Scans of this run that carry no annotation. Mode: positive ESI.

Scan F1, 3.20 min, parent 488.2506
strong (>30%): 203.1030 258.1604
medium (5-30%): 110.0730 130.0648 143.0800 148.0661 159.1022 186.1282 204.1069 241.1314 247.1109 269.1375 270.1285 283.1846 286.1553 302.1640 317.1002 384.8949
weak (<5%): 84.0418 102.0553 138.9069 165.0838 173.0912 174.0628 188.1313 199.0329 199.1956 222.8925 242.1343 261.1479 277.1523 282.1986 313.2007 334.1446 468.2030 488.2493

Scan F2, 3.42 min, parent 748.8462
strong (>30%): 147.0779 244.0936 261.1197 304.1242 362.1707 380.1434 451.2079 461.2031 479.2141 543.3030 547.1978 564.2263 607.2710 688.3305 706.3414
medium (5-30%): 136.0772 279.0995 315.1633 402.8161 452.9478 477.1885 508.1989 565.2238 578.2838 579.2805 589.2578 590.2605 608.2831 609.2808 675.3149 707.3433 708.3762 734.3379 740.3488 746.3474 748.8394

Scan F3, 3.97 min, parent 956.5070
strong (>30%): 371.1944 581.3284
medium (5-30%): 183.1454 211.1422 274.1426 282.8473 342.0473 372.2045 373.1992 398.2734 406.2712 425.2473 474.2579 504.1611 510.2721 541.7956 582.3378 586.1481 586.3198 588.3013 592.8326 598.8154 600.2951 661.0262 692.0313 696.2211 708.9299 747.1916 753.4807 761.5178 767.4372 795.4036 810.0751 853.2327 922.0568 956.5007

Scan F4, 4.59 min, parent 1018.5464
strong (>30%): 590.3167 591.3250 755.4056 853.4691 1018.5491
medium (5-30%): 298.1432 316.1497 326.1674 327.1780 344.1831 411.2347 413.2204 425.2441 426.2469 429.2314 508.2834 526.2879 572.3013 592.3191 599.3314 600.9335 625.3824 641.3405 642.3241 652.3716 703.4171 722.3661 726.3962 736.3667 737.3947 754.4056 811.1733 835.4545 836.4563 854.4684 876.8997

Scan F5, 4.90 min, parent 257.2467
strong (>30%): 144.0444 159.0684 172.0765 186.0925
medium (5-30%): 89.0363 92.0514 92.9730 95.0876 120.0393 120.0698 124.9586 128.0485 130.0644 131.0669 145.0544 146.0590 158.0605 160.1260 162.0541 170.0736 173.0828 174.0553 175.0662 176.0669 177.0459 183.0753 184.0762 188.0648 198.0919 200.1040 203.0695 210.0950 213.0588 214.1264 228.1408 242.1482

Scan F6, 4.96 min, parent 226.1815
strong (>30%): 179.0611
medium (5-30%): 97.9644 103.0782 105.0309 123.1144 125.0403 128.0463 128.0643 129.0447 130.0221 130.0969 137.0717 144.0472 145.0462 145.0750 152.0520 153.0430 153.0667 154.0495 165.0891 168.0884 168.9116 170.0623 171.0497 171.0992 172.0730 178.0538 179.9741 180.0648 181.0718 184.0757 197.0890 199.1174 207.0553
weak (<5%): 154.9167

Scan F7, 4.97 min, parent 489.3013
strong (>30%): 155.0875 326.2490 413.2640 414.2731 470.2862 489.3009
medium (5-30%): 76.9680 96.0768 140.0669 142.9495 159.0737 177.1134 185.0470 198.1369 204.9178 210.9257 211.0874 230.1570 233.0673 256.1292 266.1707 266.9984 312.1678 313.2189 332.2184 356.0668 372.2063 373.0773 373.8918 390.2531 397.2625 404.9741 414.3850 427.2995 442.2915 471.2895

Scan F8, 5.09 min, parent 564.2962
strong (>30%): 337.2553 412.2844 413.2886 430.2979 504.2661
medium (5-30%): 100.0750 103.0439 107.0863 135.0821 151.1104 158.0859 171.0836 173.0968 187.1051 199.1708 209.1539 215.1344 223.1631 227.1482 227.1765 267.1739 278.0603 302.1807 306.2014 319.2425 338.2585 338.2932 394.3085 414.3001 415.2880 423.1636 454.2231 466.3262 504.3712 505.2847 522.2277

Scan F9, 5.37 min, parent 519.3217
strong (>30%): 260.1651
medium (5-30%): 122.0624 140.1375 147.0788 175.0375 234.8704 240.1304 241.0060 250.9447 258.1524 259.1541 261.1673 262.1749 267.1186 276.9906 284.1527 288.9512 291.1857 295.1475 305.0927 306.9009 317.1397 321.2381 322.8220 333.9817 343.2029 348.0626 352.7997 355.0473 389.0524 398.0871 417.1169 432.2696 466.2961 480.9700 517.3375

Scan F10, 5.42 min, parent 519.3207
strong (>30%): 260.1667
medium (5-30%): 116.0353 142.9471 146.0295 159.0637 162.0522 164.9232 203.0780 231.2258 232.8610 240.9535 244.1714 251.1557 252.1743 258.2109 261.1355 261.1648 262.1773 262.2353 265.1858 272.8738 277.1130 287.1125 288.0766 294.1375 317.1574 359.3603 362.9680 381.9995 387.0279 402.8408 407.8595 415.1259 425.1409 462.7699 479.0667

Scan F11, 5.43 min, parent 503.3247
strong (>30%): 244.1716 260.1657
medium (5-30%): 140.1423 142.9472 181.0961 195.1266 200.9000 205.1315 213.1634 216.8711 220.1150 221.0480 232.9097 235.2271 236.1488 239.1765 242.1505 245.1733 258.1426 261.1757 277.0636 313.0819 317.1258 319.1574 320.1881 321.0958 331.2194 335.1709 349.1243 383.2791 389.1703 390.3830 393.1017 421.1421 453.7913 454.2699

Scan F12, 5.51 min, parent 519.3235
strong (>30%): 260.1639
medium (5-30%): 139.0288 172.0728 179.1033 213.1601 235.9040 251.0797 257.9806 258.1786 259.1857 260.1992 261.1650 262.1287 262.1770 271.0999 276.1076 291.2226 294.2053 295.2222 321.2373 322.9144 337.1456 341.2423 344.8837 365.2093 366.9093 379.0287 397.0362 399.0390 419.2179 427.2620 436.1419 452.1868 458.2561 462.2136
weak (<5%): 159.0710

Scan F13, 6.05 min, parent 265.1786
strong (>30%): 210.0933
medium (5-30%): 83.0590 93.0746 101.1398 121.1002 122.0712 138.0743 145.0547 146.0559 151.0761 155.0737 158.0650 159.0695 163.1207 164.9283 170.0581 170.0918 172.0756 179.1377 183.0698 184.0742 184.0964 186.0913 193.1033 195.0694 196.0762 197.0856 198.0939 207.0920 208.0801 211.0998 212.1081 222.0924 223.1958 224.1097 238.1200

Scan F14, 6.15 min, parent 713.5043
strong (>30%): 282.2823 299.3048 300.3102 437.1928
medium (5-30%): 64.9887 117.0910 164.9330 184.0690 220.1024 222.1185 244.9002 262.1381 283.2884 285.1011 301.3156 306.9942 314.1688 335.2281 343.2123 344.9868 362.3464 365.1330 369.0100 376.1044 385.9758 415.2042 421.0756 430.7655 433.1245 439.1917 444.1319 537.2787 540.1532 575.4959 675.3405 679.4847

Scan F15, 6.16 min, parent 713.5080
strong (>30%): 282.2829 299.3065
medium (5-30%): 164.9253 235.0252 236.1724 265.1850 283.2817 293.2067 296.1618 298.1871 300.1985 300.3064 300.3604 301.1248 301.2914 302.2099 306.1935 321.1980 322.2106 349.2011 355.1362 403.0951 436.2368 437.1258 437.1940 438.1814 439.1938 453.0574 485.2024 500.7778 518.2905 553.1337 631.3694 676.7047 711.2961 711.4445

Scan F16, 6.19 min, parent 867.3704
strong (>30%): 453.1682 454.1707
medium (5-30%): 455.1704
weak (<5%): 191.1067 233.1579 264.2408 267.2577 277.1323 317.2027 318.6595 361.1328 365.9349 415.2089 422.1205 422.7578 431.7728 437.0761 437.1925 451.7427 453.2559 453.3099 454.2387 456.1738 467.1539 470.5500 484.2661 510.8730 519.2009 529.1404 571.1706 577.2440 603.5372 606.5375 615.3393 643.9943 676.9429

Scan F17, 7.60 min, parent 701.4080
strong (>30%): 184.0731 701.4080
medium (5-30%): 142.9494 184.0397 185.0758 211.1324 247.0893 282.2792 284.1425 293.2448 311.1991 349.2401 349.8337 350.2875 356.1830 365.2742 373.2022 374.9071 377.2741 378.4218 395.2285 401.2679 405.3021 407.3163 415.2368 440.1285 460.3056 468.3069 488.4228 504.2450 533.1546 555.3604 556.3397 559.1260 564.5210 684.3447

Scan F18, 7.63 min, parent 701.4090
strong (>30%): 184.0743 701.4103
medium (5-30%): 67.9269 101.0579 133.0912 144.0784 146.9849 153.1480 174.0607 183.2291 184.0418 185.0771 200.1710 226.1040 260.0159 282.0859 334.2669 338.3849 355.2087 359.0894 361.2247 386.3013 392.3179 398.2819 409.2952 421.1912 439.3580 503.2918 504.2645 532.2699 537.2944 555.3513 584.4465 605.5597 635.8752 697.4920

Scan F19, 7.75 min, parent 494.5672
strong (>30%): 494.5694
medium (5-30%): 95.0818 111.1206 116.0696 121.0105 137.0717 155.0058 159.0261 164.9308 165.0917 177.0738 182.9411 191.1071 201.1704 212.1139 238.1415 244.0491 249.1467 270.3186 276.1707 283.1149 291.1811 301.1369 305.2420 309.2316 321.2334 322.2436 323.2578 345.2054 349.2764 356.3205 387.3956 422.2766 433.2577 465.2750 491.1506

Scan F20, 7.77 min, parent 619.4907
strong (>30%): 321.2410 322.2440
medium (5-30%): 132.0495 164.1836 194.0283 241.0861 265.1814 279.2481 293.2054 319.1429 319.1848 319.2218 321.2012 323.2476 345.2470 349.2354 366.3056 443.2534
weak (<5%): 124.9364 151.1103 194.1113 240.2473 266.8229 267.1380 272.1714 289.2180 309.2174 325.3411 326.3094 329.2250 333.2082 349.2762 356.3218 366.1637 407.2694 421.3293

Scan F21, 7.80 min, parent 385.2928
strong (>30%): 385.2915
medium (5-30%): 81.0709 91.0528 95.0837 104.1080 107.0842 109.0652 109.1003 111.1163 112.0466 117.0718 121.0651 123.0822 128.1182 132.1021 133.0864 135.0867 137.0670 137.1345 149.0904 153.0543 158.0424 181.0450 182.0602 184.1691 191.0658 209.1280 217.1227 234.0850 240.0841 279.2681 294.1544 324.3330 325.3232 336.3070 383.3138

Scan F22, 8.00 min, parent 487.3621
strong (>30%): 487.3603
medium (5-30%): 83.0861 92.0475 95.0856 109.0992 115.0779 121.1022 133.1070 148.0905 149.1277 156.0693 158.9207 161.1362 171.0808 178.0484 209.1153 209.1537 225.0824 236.0782 242.0624 263.1146 272.3223 274.1591 287.3144 291.1617 305.2522 317.1713 331.2262 344.3784 349.2263 365.1449 436.3249 446.6918 457.2739 470.4041 484.5292

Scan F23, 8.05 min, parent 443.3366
strong (>30%): 443.3352
medium (5-30%): 81.0709 89.1096 95.0489 95.0838 97.0634 107.0822 113.0590 118.0818 120.0633 120.0873 132.0981 145.0128 145.1086 162.0583 163.0954 172.0809 173.1387 184.0707 188.1481 193.0881 199.1708 205.1542 210.1499 236.0357 258.2749 261.1339 307.2738 332.2585 340.1935 353.2667 363.3054 395.2960 396.3599 440.2623 441.2723

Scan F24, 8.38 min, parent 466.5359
strong (>30%): 466.5334
medium (5-30%): 105.0697 107.0822 118.0872 120.0829 137.0415 137.0601 139.0736 140.0721 149.1302 166.1022 173.1360 181.1174 184.0748 186.0462 189.0927 193.1213 195.0654 199.0782 239.1488 240.1797 249.2534 282.0557 294.3183 300.1650 314.8712 321.2275 323.2579 325.1725 325.2732 329.1856 330.2757 367.2222 402.2905 413.3499 432.4268

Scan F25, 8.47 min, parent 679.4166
strong (>30%): 351.2512 353.2669 679.4174
medium (5-30%): 86.0935 127.8932 133.1001 184.0717 204.0848 215.1179 245.0623 254.1794 265.2729 286.3347 287.3076 306.2512 325.1961 349.1869 349.2375 349.2640 352.2552 363.2642 365.2626 380.2955 386.7460 391.2194 395.3152 399.3450 403.3513 410.2636 411.2545 427.2458 448.3233 482.3045 524.8879 676.4421 677.4661

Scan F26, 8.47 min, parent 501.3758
strong (>30%): 501.3763
medium (5-30%): 88.0412 90.9731 99.0613 112.0402 133.0840 152.0819 181.0476 183.1211 192.1388 211.0843 211.1998 221.0979 221.1481 222.0833 233.1535 236.1315 239.0932 244.1265 253.1093 267.2646 276.1276 281.2513 286.1800 286.3179 287.1493 333.3640 336.2156 342.2788 369.3543 378.9476 379.0947 381.2497 390.6613 415.4658 420.3544

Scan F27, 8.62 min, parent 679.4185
strong (>30%): 679.4201
medium (5-30%): 184.0751 267.1204 324.1921
weak (<5%): 142.9970 160.1360 185.0729 191.0961 195.0986 229.1688 267.1673 286.3122 319.2601 321.2772 325.3197 328.0719 339.2312 341.3015 342.2937 361.2657 394.2333 398.1385 407.2414 408.3172 416.1821 434.1950 491.3399 502.3194 506.0688 529.3079 536.4760 539.3831 550.2356 578.5187 640.4089 676.3392

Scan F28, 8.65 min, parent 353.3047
strong (>30%): 133.0984 159.0679 172.0771 173.0839 184.0746 230.1396
medium (5-30%): 75.0787 97.0456 97.0613 100.0769 103.0518 107.0874 108.0924 109.0659 109.0992 113.0630 121.0596 126.0899 129.0355 131.0905 160.0755 185.0873 187.2299 192.0864 201.0912 213.1397 214.2527 239.1115 242.1577 253.7642 263.7791 264.2657 284.1992 298.2146 305.3006 335.2915

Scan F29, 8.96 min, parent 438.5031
strong (>30%): 438.5033
medium (5-30%): 79.0519 86.0953 109.1074 111.0470 113.1305 120.0804 122.1104 122.9753 128.0820 137.0584 140.0668 153.0540 155.0204 181.0453 184.9655 193.0849 209.1275 235.1198 237.1165 238.1685 239.1420 240.2808 266.1150 266.2123 270.2493 270.3212 271.2519 326.3080 340.3208 360.1664 385.1990 420.3742 421.3489 423.9317 436.0419

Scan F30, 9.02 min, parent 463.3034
strong (>30%): 215.9375 250.1411 256.1063 405.3852 415.3175 441.5424 460.3472 461.3171 463.2983
medium (5-30%): 109.0990 123.1141 135.0794 137.0807 177.1685 184.7789 198.1084 199.0524 207.1286 214.2583 229.1954 253.1753 269.1034 271.2790 285.0843 293.3020 306.2770 307.2763 320.1088 324.2656 351.1849 359.1935 368.3572 448.2379 461.3546 461.4440 461.4781

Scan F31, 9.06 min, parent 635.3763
strong (>30%): 463.2308 575.3582 632.4111 633.4213 635.3751
medium (5-30%): 109.0743 177.0921 184.0737 207.1690 209.1192 231.9758 251.0932 269.1120 285.1452 286.3071 292.0884 293.1833 311.1989 313.2080 334.0685 335.3159 350.2591 391.2155 403.2078 419.2262 430.0402 503.3934 520.2861 523.2508 531.3520 543.0314 552.6486 576.3496 620.4444 621.3013 633.5000

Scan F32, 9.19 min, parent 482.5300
strong (>30%): 480.5517 482.5313
medium (5-30%): 102.0735 121.0677 121.1024 124.9720 129.0651 132.0999 185.0741 187.0987 196.1413 200.0189 203.1770 219.1487 225.1900 225.9215 226.2510 237.1395 244.2604 254.2849 255.2921 258.2791 268.3058 282.3192 286.3014 296.3338 298.1399 361.8782 381.2230 387.1923 394.3677 409.4576 421.2439 464.5182 465.5220 480.4095

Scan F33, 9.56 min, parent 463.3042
strong (>30%): 95.0332 158.0498 214.2139 214.2748 228.2297 256.2672 312.3255 351.1751 461.3154 463.3024
medium (5-30%): 48.0019 99.0514 101.0717 110.0668 118.0848 119.0849 125.0785 127.0785 130.1240 135.1143 137.1321 141.0568 154.1579 176.1252 214.2498 242.2463 242.2802 249.1087 261.8713 268.9995 310.3158 335.2940 353.1765 353.3409 419.3197 447.3640

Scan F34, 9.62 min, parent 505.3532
strong (>30%): 91.0583 95.0865 97.0632 121.0972 132.1064 135.1233 151.0685 151.1529 153.9999 155.1442 174.1362 187.1510 189.0840 201.1644 203.1740 209.0759 242.2384 252.0791 264.2635 269.2210 321.2232 336.2554 342.2122 350.2646 370.3287 372.2477 393.2125 459.3447 463.3080 463.3422 464.3526 501.4546 503.3387 503.3988 503.4381 505.3491

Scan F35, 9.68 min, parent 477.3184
strong (>30%): 477.3182
medium (5-30%): 95.0856 101.0737 109.1007 120.0827 123.0790 124.0890 125.0897 130.1648 132.1043 137.1321 149.0912 153.0512 154.0568 162.1243 169.1156 185.0765 244.1886 253.0618 254.2649 264.1538 267.2645 279.1848 285.0142 286.3077 288.1843 305.1861 337.2369 365.1929 366.2067 367.2027 384.3182 416.4225 417.2991 428.2982 429.3438

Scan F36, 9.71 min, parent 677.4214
strong (>30%): 677.4201
medium (5-30%): 123.0566 147.0926 166.0553 167.1175 181.0470 229.1167 235.0644 241.0235 241.7554 252.1195 260.2389 262.0829 275.1147 275.2421 279.0899 281.0903 306.3148 321.2438 339.2829 351.2578 383.3433 395.2902 432.2346 438.2022 444.2776 496.8257 505.2794 510.2386 565.2880 617.4034 618.3926 673.3774 675.3572 675.4451 675.4799

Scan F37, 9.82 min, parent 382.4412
strong (>30%): 382.4405
medium (5-30%): 85.1004 86.0991 99.0474 100.0510 104.8943 105.1164 107.0841 109.1012 112.9087 121.1000 130.1602 131.1646 133.0977 141.1534 149.0232 149.1373 151.1493 158.1647 170.9898 177.2005 184.0719 189.0732 190.9805 193.1928 197.1585 209.1853 214.2547 231.1288 247.1724 258.1467 259.9800 272.0434 302.2967 323.1716 325.1652

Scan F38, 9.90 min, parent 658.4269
strong (>30%): 274.1409 292.1547 598.4038 658.4277
medium (5-30%): 107.0470 109.1032 124.0876 132.1109 139.0380 177.0927 190.1076 201.1242 223.1433 228.1416 229.1262 246.1498 254.1568 256.1362 264.2149 264.2666 269.1439 286.3071 293.1539 310.1660 314.1370 323.1391 374.1536 400.2307 486.2791 546.3197 547.3351 577.4702 599.4261 600.4368 650.7717 656.5341

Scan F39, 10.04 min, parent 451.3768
strong (>30%): 64.9839 101.0736 102.0653 115.0970 118.1256 121.1065 123.1208 125.0865 125.1274 135.0819 142.0285 145.0580 151.1443 163.1534 165.1169 167.1051 182.1297 184.0744 223.0825 226.2542 235.1290 240.2353 240.2624 254.2827 255.2610 258.2798 270.2463 276.0976 282.3145 310.3576 312.2797 338.3802 436.4815
medium (5-30%): 221.1982 242.2910 417.3760

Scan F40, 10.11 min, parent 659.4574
strong (>30%): 599.4384 659.4564
medium (5-30%): 143.1868 144.0707 166.0786 171.1584 195.1758 197.2000 224.7957 226.0044 234.1117 269.1522 274.1371 280.0948 290.1308 291.0932 333.1469 361.3441 375.3142 381.2838 403.2386 404.2292 413.2596 443.3360 453.2096 465.3280 466.3304 545.3860 547.3250 569.6508 577.4504 594.4681 602.3701 610.3488 613.5550 657.3293

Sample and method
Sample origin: Pseudomonas aeruginosa
Acquired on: maXis
Study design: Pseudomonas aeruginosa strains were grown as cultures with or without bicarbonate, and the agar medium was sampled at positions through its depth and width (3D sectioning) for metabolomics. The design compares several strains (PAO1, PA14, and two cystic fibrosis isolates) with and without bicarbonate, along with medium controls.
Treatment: no bicarbonate (control)
Strain: PACF09
Project: Bicarbonate and Pseudomonas 3D
Repository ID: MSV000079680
